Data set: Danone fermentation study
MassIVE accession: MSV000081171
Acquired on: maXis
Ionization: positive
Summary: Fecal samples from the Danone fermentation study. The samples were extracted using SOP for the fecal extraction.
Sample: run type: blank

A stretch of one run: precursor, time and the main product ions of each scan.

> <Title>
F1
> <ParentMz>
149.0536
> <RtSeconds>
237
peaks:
m=135.0965 h=20
m=132.0038 h=18
m=121.0866 h=14
m=106.9012 h=18
m=105.0332 h=100
m=104.9940 h=18

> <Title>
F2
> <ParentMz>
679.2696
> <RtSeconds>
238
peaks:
m=366.1400 h=20
m=365.1326 h=100
m=339.1016 h=5
m=338.1054 h=6
m=337.1007 h=39

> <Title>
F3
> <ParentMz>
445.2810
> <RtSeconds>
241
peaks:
m=445.2758 h=100
m=409.4241 h=9
m=407.0505 h=13
m=390.1660 h=7
m=361.0060 h=8
m=342.8812 h=8
m=337.1104 h=12
m=280.9083 h=12
m=271.0402 h=9
m=234.9823 h=7
m=179.0755 h=14
m=159.9418 h=13
m=116.0802 h=9
m=105.0368 h=11

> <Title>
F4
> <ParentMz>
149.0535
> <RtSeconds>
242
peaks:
m=135.1044 h=42
m=105.0322 h=100
m=86.0364 h=18

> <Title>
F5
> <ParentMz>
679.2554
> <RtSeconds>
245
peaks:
m=366.1410 h=31
m=365.1367 h=100
m=365.0818 h=5
m=338.1102 h=12
m=337.1043 h=54
m=117.9890 h=4

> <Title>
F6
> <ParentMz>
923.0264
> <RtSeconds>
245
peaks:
m=789.9955 h=100
m=678.9683 h=17
m=677.9788 h=41
m=565.9593 h=20
m=454.9216 h=19
m=431.9494 h=20
m=360.9508 h=16
m=321.9330 h=52
m=319.9322 h=20
m=299.9289 h=18
m=247.9369 h=35
m=245.9337 h=37
m=229.9246 h=26
m=175.9860 h=17

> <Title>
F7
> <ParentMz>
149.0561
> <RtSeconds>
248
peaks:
m=149.0590 h=100
m=135.1053 h=12
m=131.9701 h=3
m=130.0644 h=2
m=106.0425 h=10
m=105.0332 h=33

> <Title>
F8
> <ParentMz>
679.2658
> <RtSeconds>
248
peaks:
m=674.1760 h=5
m=656.9374 h=4
m=438.9947 h=4
m=409.0312 h=4
m=390.2972 h=6
m=366.1367 h=29
m=366.0195 h=6
m=365.1361 h=100
m=338.1140 h=19
m=337.1061 h=76
m=285.9539 h=5
m=242.2305 h=5

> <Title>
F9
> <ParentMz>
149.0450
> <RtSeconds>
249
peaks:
m=135.1003 h=23
m=125.0585 h=29
m=106.0351 h=19
m=105.0332 h=100

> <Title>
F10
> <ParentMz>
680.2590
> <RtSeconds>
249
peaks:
m=485.1019 h=4
m=366.1368 h=21
m=365.1358 h=100
m=338.1075 h=8
m=337.1061 h=63
m=337.0655 h=7

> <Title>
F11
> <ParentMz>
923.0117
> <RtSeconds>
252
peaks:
m=923.0143 h=100
m=807.9944 h=9
m=790.9972 h=8
m=789.9912 h=38
m=769.9967 h=9
m=677.9747 h=56
m=566.9357 h=8
m=565.9604 h=34
m=543.9954 h=8
m=341.9399 h=9
m=321.9256 h=12
m=319.9318 h=14
m=248.9185 h=13
m=247.9333 h=30

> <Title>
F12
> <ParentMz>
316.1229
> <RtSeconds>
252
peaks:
m=150.0633 h=21
m=149.0589 h=100
m=105.0345 h=13
